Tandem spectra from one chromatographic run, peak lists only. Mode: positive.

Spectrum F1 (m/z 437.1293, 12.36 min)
**strong, > 10 %** 232.9767, 434.2062, 434.2838, 273.0955, 321.1239, 362.9389, 435.1247, 167.1828, 252.8760, 167.0285, 435.2992, 223.2427, 279.8461, 354.8930, 97.1007, 326.3807, 141.1413, 171.0651

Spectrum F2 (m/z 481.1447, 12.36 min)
**strong, > 10 %** 478.4708, 442.3077, 479.2460, 441.3086, 355.2267, 155.0665, 349.1947, 297.3439, 313.1848, 413.2802, 199.0866, 391.1840, 126.0055, 315.1815, 144.9306, 158.9643, 411.7386, 478.2779

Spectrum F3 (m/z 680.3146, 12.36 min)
**strong, > 10 %** 663.4561, 495.2662, 551.3320, 664.4578, 496.2717, 439.2049, 552.3322, 497.2732, 607.3927, 440.2055, 608.3997
**weak, ≤ 10 %** 665.4586, 613.3453, 384.1643, 548.5256, 226.9532, 383.1399, 678.4286

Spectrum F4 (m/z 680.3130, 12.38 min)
**strong, > 10 %** 663.4534, 495.2662, 664.4571, 551.3272, 496.2673, 439.2033, 440.2050, 665.4562, 552.3301, 607.3895
**weak, ≤ 10 %** 497.2739, 613.3412, 383.1420, 553.3371, 677.4807, 608.3895, 429.0864, 666.4662

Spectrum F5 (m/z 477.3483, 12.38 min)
**strong, > 10 %** 474.3541, 270.9727, 409.2538, 301.0957, 475.7986, 271.9811, 430.2512, 475.2670, 109.9133, 177.1119, 257.3000, 475.4389, 331.1795, 435.8838, 475.3545, 475.0980

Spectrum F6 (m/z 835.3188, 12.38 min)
**strong, > 10 %** 173.0790, 226.9534, 430.9124, 702.8671, 566.8917, 362.9280, 174.0816, 634.8828, 770.8462
**weak, ≤ 10 %** 685.4530, 158.9621, 685.4181, 831.5038, 317.2121, 772.5031, 266.9727, 317.9143, 703.8706

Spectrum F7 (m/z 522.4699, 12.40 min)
**strong, > 10 %** 270.3166, 441.3133, 520.5781, 517.6108, 381.1778, 453.1737, 353.3967, 316.8816, 313.0705, 327.2065, 175.9215, 433.2231, 519.4507, 274.9521, 282.3175, 251.0109, 271.3210, 423.8300

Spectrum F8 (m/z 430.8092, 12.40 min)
**strong, > 10 %** 226.9514, 158.9635, 429.2776
**weak, ≤ 10 %** 227.9547, 311.2963, 294.9381, 428.7403, 141.1642, 310.2807, 429.1677, 90.9782, 253.0646, 289.0886, 320.8619, 159.9612

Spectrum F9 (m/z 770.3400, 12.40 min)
**strong, > 10 %** 108.0805, 226.9526, 634.8764, 430.9106, 109.0816, 362.9265, 441.2655, 158.9645, 498.8999, 635.8666, 441.7650, 702.8662, 566.8880, 108.1156, 499.9143, 768.5865
**weak, ≤ 10 %** 291.2346, 567.9217

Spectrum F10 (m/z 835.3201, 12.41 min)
**strong, > 10 %** 173.0782, 226.9518, 702.8644, 634.8692, 158.9618, 566.8912, 362.9296, 430.9125, 294.9306, 498.9006
**weak, ≤ 10 %** 174.0790, 832.4743, 771.4904, 455.3327, 231.0882, 507.8633, 770.8550, 469.9207

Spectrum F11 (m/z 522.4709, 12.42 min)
**strong, > 10 %** 270.3149, 520.5749, 388.8589, 503.2937, 275.2390, 508.8723, 520.3712, 320.8651, 432.7877, 485.7814, 501.2776, 483.8533, 478.4681, 485.3001, 519.8266, 518.3665, 184.8851, 195.0622

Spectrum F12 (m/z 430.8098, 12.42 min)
**strong, > 10 %** 226.9510, 429.1755
**weak, ≤ 10 %** 158.9644, 362.9236, 429.2837, 413.2961, 158.9959, 363.9306, 156.9872, 307.2030, 226.8748, 61.0568, 257.2446, 294.9445, 365.1769, 90.9752, 177.1164, 206.0446

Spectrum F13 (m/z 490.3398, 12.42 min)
**strong, > 10 %** 423.2642, 242.2809, 487.2740, 487.3184, 270.3139, 488.4814, 413.2738, 336.8010, 255.9216, 261.1272, 354.9281, 480.6934, 216.9195, 443.8038, 326.8174, 490.3442, 179.0925, 376.1504

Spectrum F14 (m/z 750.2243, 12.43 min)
**strong, > 10 %** 709.3785, 711.3756, 710.3821, 712.3801, 685.4313, 746.8431, 226.9510, 686.4420
**weak, ≤ 10 %** 696.3351, 551.3183, 687.4350, 747.8367, 693.3475, 287.0682, 554.5137, 477.4525, 747.6888, 243.9537

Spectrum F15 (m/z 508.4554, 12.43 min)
**strong, > 10 %** 441.2970, 437.2363, 122.0991, 506.5577, 284.2864, 150.1583, 105.1418, 259.1249, 439.2623, 243.9426, 188.0632, 505.3139, 215.1008, 506.5986, 430.9307, 496.2551, 437.3540, 270.3118

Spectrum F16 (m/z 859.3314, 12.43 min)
**strong, > 10 %** 226.9512, 430.9150, 855.6653, 651.8617, 441.2943, 120.8510, 545.4313, 320.8829, 505.9493, 193.1573, 857.7113, 265.9607, 684.8578, 200.9486, 583.8726, 696.8787, 498.8872, 783.5857

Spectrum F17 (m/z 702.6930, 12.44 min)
**strong, > 10 %** 226.9523, 430.9134, 158.9627, 498.9023, 362.9241, 566.8875, 227.9559, 495.2635, 294.9439
**weak, ≤ 10 %** 431.9100, 469.9208, 634.8863, 669.4982, 567.8915, 432.9161, 257.9094, 401.1244, 401.9452

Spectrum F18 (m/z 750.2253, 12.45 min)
**strong, > 10 %** 709.3775, 711.3786, 710.3807, 712.3817, 693.3463
**weak, ≤ 10 %** 746.8392, 747.8503, 713.3897, 226.9548, 683.4250, 694.3512, 686.4391, 653.3108

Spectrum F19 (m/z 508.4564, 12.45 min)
**strong, > 10 %** 437.2378, 441.2960, 327.2066, 318.7980, 331.1822, 302.2113, 440.8662, 386.1755, 226.9458, 381.1934, 442.9041, 430.2376, 372.1667, 489.7997, 505.4757, 270.3123, 372.8833, 234.0931

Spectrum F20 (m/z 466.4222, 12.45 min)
**strong, > 10 %** 265.9656, 463.7816, 463.2916, 158.9650, 420.2444, 450.4615, 464.2917, 464.7788, 237.2185, 243.9386, 464.1875, 427.2805, 170.1544, 226.9512, 383.1855, 135.1156, 199.0912, 305.1523

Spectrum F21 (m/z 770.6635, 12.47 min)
**strong, > 10 %** 226.9507, 430.9094, 158.9655, 498.9061, 634.8809, 566.8893, 362.9259, 108.0819, 702.8614, 441.2621, 499.9088, 159.9630, 401.9780
**weak, ≤ 10 %** 294.9485, 109.0864, 232.9254, 701.4021, 703.5685

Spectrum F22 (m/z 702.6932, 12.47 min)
**strong, > 10 %** 226.9526, 430.9141, 158.9637, 566.8866, 362.9249, 498.9026, 345.1622, 294.9373, 363.9254, 432.9229, 699.4078, 431.9176
**weak, ≤ 10 %** 175.1096, 159.9664, 300.9879, 188.9845, 688.6770, 361.1310

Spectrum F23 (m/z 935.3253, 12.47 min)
**strong, > 10 %** 503.2428, 693.2920, 226.9498, 605.2736, 694.2949, 430.9101, 608.2675, 691.3116, 522.6016, 505.2463, 607.2611, 362.9233, 606.2681, 673.3005, 770.8508, 504.2472, 816.5283, 933.5708

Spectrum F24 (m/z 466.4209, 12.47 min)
**strong, > 10 %** 463.2819, 463.7768, 158.9659, 226.9532, 464.2801, 464.7888, 394.1241, 265.9643, 267.7857, 242.2843, 270.2830, 451.4722, 339.1506, 435.2431, 464.3463, 197.9753, 397.0335, 240.2722

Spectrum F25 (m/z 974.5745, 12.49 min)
**strong, > 10 %** 226.9499, 362.9247, 430.9153, 702.8667, 158.9626, 770.8659, 566.8839, 838.8214
**weak, ≤ 10 %** 364.9222, 651.2446, 906.8265, 245.1675, 860.3019, 827.8199, 379.9271, 540.7979, 513.2995, 472.8929

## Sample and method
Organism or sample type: Cyanobacteria
Acquired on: maXis
Preparation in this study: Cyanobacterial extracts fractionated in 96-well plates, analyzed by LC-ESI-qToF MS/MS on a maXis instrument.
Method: LC-ESI-qToF MS/MS, maXis
Dataset: Cyanobacteria
